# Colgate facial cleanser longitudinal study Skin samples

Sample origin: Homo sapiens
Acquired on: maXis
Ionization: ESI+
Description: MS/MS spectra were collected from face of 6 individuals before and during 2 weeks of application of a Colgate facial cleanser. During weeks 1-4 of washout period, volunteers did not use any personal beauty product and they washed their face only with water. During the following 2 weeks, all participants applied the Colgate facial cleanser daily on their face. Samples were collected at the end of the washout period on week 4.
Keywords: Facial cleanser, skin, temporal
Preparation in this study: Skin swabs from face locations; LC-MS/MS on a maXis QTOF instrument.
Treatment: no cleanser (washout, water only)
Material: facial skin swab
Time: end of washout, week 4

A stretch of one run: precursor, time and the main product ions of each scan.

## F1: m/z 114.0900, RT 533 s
114.0926=100;97.0701=11

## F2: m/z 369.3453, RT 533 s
369.3457=100;147.1154=25;161.1314=15;148.1168=15;367.3351=14;219.2045=12;135.1168=11;175.1442=11;109.0993=11;173.1260=9;129.0641=9;238.0551=9;123.1156=9;111.1106=8;129.0462=8;367.1985=7;135.0796=7;216.1848=7;287.2669=7;113.0680=6;192.0992=6;272.1108=6;323.2480=6;168.0647=6;281.0482=6;217.1827=6;125.0947=6;159.1131=5;367.1682=5;311.2523=5;355.0774=5;350.2387=5;351.2784=4;179.1754=3;303.0150=2

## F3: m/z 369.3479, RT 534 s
369.3467=100;175.1467=26;161.1219=23;367.3195=22;124.0797=20;107.0814=20;201.1588=19;267.1764=19;367.3716=18;303.0401=18;243.2163=17;367.1711=17;135.1247=16;257.2162=16;229.2876=16;143.0761=15;117.0935=14;95.0768=13;179.1810=13;259.2368=13;351.2522=13;215.1792=13;244.2011=13;295.1196=12;229.2014=12;235.1608=11;202.1609=11;216.1689=11;355.0392=10;123.0843=10;353.2939=10;349.2573=10;147.1155=9;249.1791=9;309.1406=8;367.2321=8

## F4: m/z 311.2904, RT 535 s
293.1642=100;265.2602=74;153.1021=64;177.1633=63;248.2432=62;247.2354=55;265.2405=53;193.1122=46;252.2053=44;237.1309=42;145.1193=39;265.2082=39;111.1109=37;151.1081=37;213.1617=34;277.1954=33;112.0880=33;109.1018=32;247.2134=32;147.1088=29;194.1217=29;183.1351=28;201.0738=27;240.0797=26;84.0886=26;157.1168=26;293.1950=25;256.2249=25;283.2148=25;249.2492=23;309.1523=23;280.1154=21;280.2946=21;295.1737=21;189.1234=18;264.2062=16

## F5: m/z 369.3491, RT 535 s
369.3463=100;123.0759=17;161.1218=17;193.1891=15;355.0580=14;162.1349=13;257.2258=13;367.3061=12;222.2332=11;111.0783=11;175.1393=11;243.0327=11;135.1237=10;200.2082=10;161.1434=9;252.1494=9;259.2373=8;265.2554=8;285.2508=8;139.1469=8;257.2018=7;137.1350=7;251.1759=7;293.1999=7;97.0570=6;163.0771=6;233.2153=6;178.0921=6;202.1591=6;219.1257=6;243.2101=6;287.2595=5;355.0210=5;332.2720=3;229.1817=2

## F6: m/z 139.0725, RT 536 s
139.0722=100;97.0624=12

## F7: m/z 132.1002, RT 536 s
132.1022=100;121.9633=21

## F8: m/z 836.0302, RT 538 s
836.0292=100;807.9753=54;87.0424=49;808.0281=48;675.9838=32;676.0276=27;281.2506=25;431.9410=22;452.9530=21;676.9645=20;331.7315=19;471.3209=19;255.2523=19;227.9238=19;228.9047=19;306.2444=18;157.0853=18;433.9672=18;197.1092=17;400.2676=17;289.2462=17;309.2717=17;665.4149=17;271.2664=17;393.0063=17;175.1322=16;261.2062=16;439.3139=16;349.2566=15;743.6050=15;241.2062=15;655.9836=15;832.5943=15;255.9893=14;363.2734=14;141.0919=14

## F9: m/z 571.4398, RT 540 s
281.2491=100;317.2231=72;273.1903=61;571.4376=45;253.2229=39;318.2280=17;274.1852=14;93.0698=12;319.2256=11;282.2542=10;299.2478=10;191.1752=10;275.2010=9;111.0826=9;141.0950=9;115.0724=8;181.1678=8;233.1749=8;105.0663=8;245.1574=8;297.2581=8;285.2104=8;553.4051=8;217.2088=8;200.9040=8;569.4445=8;569.5539=8;283.2604=8;229.1374=7;215.1753=7;228.2250=7;345.2271=7;166.1331=7;151.0725=7;255.2540=7;256.2349=7

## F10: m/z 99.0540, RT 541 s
99.0546=100;98.9829=25;98.0907=22;98.9506=12;99.0802=4

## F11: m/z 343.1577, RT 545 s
163.0745=100;155.1049=28;101.0668=25;229.1129=23;113.0604=15;258.2723=14;306.1735=14;341.2461=12;252.8664=11;184.0604=8;237.1753=7;146.0560=4;241.1570=4

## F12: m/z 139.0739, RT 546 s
139.0771=100;97.0692=17;95.0860=13;121.0948=11

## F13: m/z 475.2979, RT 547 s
419.2287=100;363.1679=84;251.0434=63;307.1043=48;364.1696=30;252.0467=22;308.1095=16;420.2338=14;98.9837=14;97.0634=9;365.1654=7;277.2261=6;473.2973=6;472.3187=6;421.2379=5;155.1059=5;404.1896=5;137.0960=4;435.4240=4;253.0559=4;171.0988=4;241.1574=4;473.3243=4;133.0923=4;179.1042=4;435.3610=4;203.1911=4;139.1169=4;455.3698=4;226.2122=3;111.0765=3;291.1092=3;255.2050=3;123.0418=3;195.1640=3;459.3323=3

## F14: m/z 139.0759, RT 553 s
139.0718=100;139.1045=57;138.0951=48;138.0709=20

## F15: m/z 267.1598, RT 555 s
248.1495=100;151.1060=89;251.2033=80;196.1734=77;239.2380=69;193.1255=63;228.2303=60;115.0714=46;249.1936=44;209.2060=32;239.1817=23;249.1332=14

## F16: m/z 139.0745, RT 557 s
139.0741=100;138.0976=25;139.1120=12

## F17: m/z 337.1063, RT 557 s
337.1028=100;335.2634=31;97.0981=29;175.1445=29;254.2446=25;291.2112=24;197.1465=24;123.1167=23;235.1340=21;280.0324=21;217.0173=20;181.1248=19;279.1951=17;321.2383=8;275.2104=5

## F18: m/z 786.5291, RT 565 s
124.0865=100;663.4476=65;233.1703=33;495.2585=32;496.2691=20;103.0781=17;125.1347=16;145.1033=14;786.5196=14;440.2049=13;173.1091=13;127.1465=12;551.3453=12;227.2021=12;622.4331=12;783.6181=11;657.4592=11;228.2004=11;113.0616=10;431.0784=10;445.3123=10;87.0430=10;329.1865=10;447.3135=10;514.3589=10;664.4713=9;355.2300=9;383.1462=9;255.1175=9;285.2714=9;665.4547=9;175.1374=8;313.2491=8;485.3129=7;553.4246=7;725.5665=7

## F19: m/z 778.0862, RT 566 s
693.9908=100;736.0290=43;778.0774=26;233.1808=16;283.2589=16;694.9927=16;449.9634=13;429.9421=13;117.0905=10;561.9717=10;737.0455=10;541.9584=9;175.1353=9;315.9433=8;291.2102=8;355.9464=7;469.9616=7;696.0159=7;245.9301=7;81.0296=7;268.0013=7;460.0077=7;409.9410=7;193.1549=6;225.9330=6;297.2269=6;621.4125=6;159.1431=6;310.1984=6;776.5359=6;337.9357=5;241.2136=5;267.2207=5;271.1772=5;535.3903=5;174.1180=5

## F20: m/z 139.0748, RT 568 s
139.0766=100;138.1016=22;139.1046=18

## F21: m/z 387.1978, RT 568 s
387.1946=100;385.2549=46;139.0748=27;299.0635=25;299.1382=25;161.1436=23;249.2188=22;329.1805=21;213.1529=19;157.1247=17;227.0219=17;187.1062=17;157.0832=16;253.1358=16;95.0791=15;239.1267=15;197.1859=14;147.0752=14;385.3292=10;331.1900=10;169.0702=9;110.0891=5

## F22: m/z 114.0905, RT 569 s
114.0905=100;113.0695=21;114.0570=19

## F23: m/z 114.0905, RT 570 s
114.0897=100;86.0594=13

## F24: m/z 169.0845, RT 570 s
169.0837=100;109.0634=16;124.0801=16;142.0600=14;127.0771=13

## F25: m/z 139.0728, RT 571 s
139.0745=100;121.0983=29;92.0474=21;96.0380=5;93.0656=4

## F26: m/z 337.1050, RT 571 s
151.1452=100;179.1774=73;155.1940=62;335.1928=60;223.1289=58;125.1264=54;320.3223=54;297.2759=48;189.0903=47;97.0984=46;335.2577=46;231.2034=45;291.2103=44;321.3207=44;177.0854=42;277.1315=41;319.2039=39;251.1651=36;195.0471=21

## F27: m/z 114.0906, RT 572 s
114.0902=100;113.0510=21

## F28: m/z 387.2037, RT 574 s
387.1989=100;385.2618=37;181.1193=28;283.1449=25;183.1011=24;163.1424=23;333.2412=21;213.1481=21;233.1891=20;137.0931=18;352.2177=18;111.0721=18;155.1098=18;261.1104=18;225.0386=17;355.0754=16;268.0760=16;329.0088=16;329.1770=15;191.0998=14;269.1671=14;271.1629=14;255.1229=14;321.3143=12;367.3362=12;109.0934=12;305.9553=12;368.1812=11;341.1932=10

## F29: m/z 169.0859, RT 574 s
169.0874=100;153.0935=22;127.0738=15

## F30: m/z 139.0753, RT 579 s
139.0728=100;132.9585=20
